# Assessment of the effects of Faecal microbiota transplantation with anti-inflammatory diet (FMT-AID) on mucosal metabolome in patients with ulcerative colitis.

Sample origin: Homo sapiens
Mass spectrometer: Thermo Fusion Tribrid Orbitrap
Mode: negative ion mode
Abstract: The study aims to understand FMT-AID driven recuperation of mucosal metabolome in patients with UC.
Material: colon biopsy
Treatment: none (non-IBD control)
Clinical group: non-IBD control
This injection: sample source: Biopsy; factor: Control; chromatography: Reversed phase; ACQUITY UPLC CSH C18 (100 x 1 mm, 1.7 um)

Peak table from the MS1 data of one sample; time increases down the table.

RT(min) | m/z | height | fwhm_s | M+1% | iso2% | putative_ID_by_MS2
0.99 | 300.049 | 7.4e5 | 33 | 9 | - | C8H15NO9P-
0.99 | 230.991 | 5.9e5 | 5 | - | - |
0.99 | 763.193 | 2.4e5 | 7 | 24 | - |
0.99 | 110.985 | 2.4e5 | 32 | - | - |
0.99 | 153.869 | 1.6e5 | 18 | - | - |
0.99 | 393.044 | 1.6e5 | 7 | - | - |
0.99 | 275.018 | 1.5e5 | 9 | - | - |
0.99 | 333.023 | 1.4e5 | 7 | - | - |
0.99 | 260.078 | 1.2e5 | 7 | - | - |
1.02 | 133.014 | 1.0e7 | 9 | 4 | 1 |
1.02 | 177.040 | 1.6e6 | 7 | 6 | - | C6H9O6-
1.02 | 115.004 | 5.7e5 | 9 | 4 | - |
1.02 | 701.192 | 3.5e5 | 7 | 24 | 26 |
1.02 | 244.023 | 1.4e5 | 7 | - | - |
1.02 | 257.811 | 1.2e5 | 35 | - | - |
1.05 | 80.975 | 1.9e6 | 7 | 1 | 32 |
1.05 | 275.089 | 9.6e5 | 9 | - | - | C10H15N2O7-
1.05 | 146.046 | 8.5e5 | 7 | - | - |
1.05 | 189.034 | 4.6e5 | 5 | - | - |
1.05 | 376.102 | 2.3e5 | 5 | - | - |
1.05 | 373.066 | 1.8e5 | 11 | - | - |
1.05 | 287.011 | 1.3e5 | 5 | - | - |
1.08 | 197.808 | 5.2e6 | 19 | 2 | 47 |
1.08 | 195.811 | 4.0e6 | 19 | - | - |
1.08 | 322.045 | 2.5e6 | 7 | - | - |
1.08 | 111.020 | 1.5e6 | 7 | - | - |
1.08 | 171.008 | 1.0e6 | 7 | - | - | C5H4ClN4O-
1.08 | 420.022 | 9.3e5 | 7 | - | - | C9H16N3O12P2-
1.08 | 187.001 | 5.6e5 | 32 | 4 | - | C3H8O7P-
1.08 | 201.802 | 5.5e5 | 19 | - | - |
1.08 | 90.028 | 5.1e5 | 12 | - | - |
1.08 | 183.016 | 4.1e5 | 9 | - | - |
1.08 | 155.011 | 2.7e5 | 32 | - | - | C3H8O5P-
1.08 | 278.125 | 2.4e5 | 7 | - | - |
1.08 | 193.816 | 2.3e5 | 19 | - | - |
1.08 | 133.051 | 1.3e5 | 7 | - | - |
1.08 | 233.008 | 1.2e5 | 11 | - | - |
1.14 | 91.003 | 2.9e6 | 5 | - | - |
1.14 | 151.026 | 2.7e6 | 5 | 8 | 1 |
1.14 | 80.975 | 1.6e6 | 18 | - | - |
1.14 | 154.928 | 3.2e5 | 42 | - | - |
1.14 | 131.035 | 3.2e5 | 7 | - | - |
1.14 | 197.022 | 3.1e5 | 30 | 5 | - |
1.14 | 128.035 | 2.6e5 | 7 | - | - |
1.14 | 152.996 | 2.4e5 | 32 | - | - |
1.17 | 249.003 | 6.1e5 | 11 | 5 | - | C5H6N4O6P-
1.17 | 153.869 | 1.6e5 | 27 | - | - |
1.20 | 151.026 | 4.2e6 | 11 | 5 | - |
1.23 | 89.024 | 1.2e7 | 7 | 3 | - |
1.26 | 89.024 | 1.2e7 | 5 | 3 | - |
1.26 | 152.002 | 1.5e5 | 42 | - | - |
1.32 | 279.039 | 3.3e6 | 21 | 11 | 32 |
1.32 | 96.960 | 9.7e5 | 9 | - | - |
1.34 | 89.024 | 1.1e7 | 21 | - | - |
1.40 | 216.929 | 2.1e5 | 44 | - | - |
1.43 | 341.039 | 1.5e6 | 19 | 10 | 2 |
1.46 | 96.969 | 4.8e6 | 14 | - | - | H2O4P-
1.46 | 289.068 | 9.9e5 | 18 | 11 | 2 |
1.46 | 243.062 | 9.7e5 | 20 | 10 | 1 |
1.46 | 341.030 | 3.1e5 | 21 | 10 | 4 |
1.49 | 333.094 | 4.2e5 | 21 | 12 | - | C12H17N2O9-
1.49 | 306.058 | 1.4e5 | 23 | 11 | - |
1.52 | 91.003 | 3.1e6 | 27 | - | - |
1.52 | 174.041 | 5.5e5 | 16 | 6 | - |
1.52 | 322.045 | 4.8e5 | 21 | 9 | - |
1.55 | 89.024 | 8.7e6 | 11 | - | - |
1.61 | 91.003 | 3.8e6 | 7 | - | - |
1.61 | 135.031 | 2.6e6 | 9 | - | - | C5H3N4O-
1.61 | 96.960 | 1.1e6 | 7 | - | - |
1.61 | 116.928 | 8.0e5 | 39 | - | - |
1.70 | 167.021 | 9.9e5 | 12 | 5 | - | Uric acid, C5H4N4O3 [M-H]-
1.73 | 135.031 | 3.7e6 | 7 | - | - |
1.73 | 131.035 | 3.7e5 | 20 | 5 | - |
1.79 | 91.004 | 3.6e6 | 11 | - | - |
1.79 | 128.035 | 1.5e6 | 7 | - | - | C5H6NO3-
1.79 | 92.928 | 1.6e5 | 21 | - | - |
1.82 | 135.031 | 4.9e6 | 7 | 5 | - |
1.82 | 171.008 | 5.8e5 | 14 | 5 | 32 | C5H4ClN4O-
1.91 | 128.035 | 3.2e6 | 9 | 6 | 1 | C5H6NO3-
1.91 | 151.026 | 1.2e6 | 21 | - | - |
1.91 | 96.960 | 1.1e6 | 20 | - | - |
1.91 | 185.994 | 1.7e5 | 14 | 5 | 34 |
1.94 | 205.840 | 4.4e5 | 27 | - | - |
1.94 | 207.837 | 4.3e5 | 30 | 3 | 32 |
1.94 | 160.061 | 1.7e5 | 16 | 6 | - | C6H10NO4-
1.97 | 128.035 | 2.7e6 | 7 | 7 | 1 | C5H6NO3-
1.97 | 290.874 | 1.3e5 | 12 | 9 | 29 |
1.97 | 288.877 | 1.2e5 | 12 | - | - |
2.00 | 151.026 | 2.3e6 | 5 | - | - |
2.00 | 255.822 | 4.8e5 | 11 | - | - |
2.00 | 257.819 | 4.8e5 | 11 | - | - |
2.00 | 259.816 | 1.5e5 | 11 | - | - |
2.08 | 116.928 | 1.0e6 | 27 | - | - |
2.08 | 134.895 | 2.2e5 | 9 | - | - |
2.11 | 135.031 | 2.2e5 | 11 | - | - | C5H3N4O-
2.11 | 225.017 | 2.1e5 | 14 | 6 | - |
2.17 | 151.026 | 5.7e6 | 9 | - | - |
2.17 | 91.004 | 4.1e6 | 27 | - | - |
2.17 | 115.004 | 5.8e5 | 23 | 4 | - |
2.20 | 117.019 | 1.3e6 | 16 | 4 | 1 |
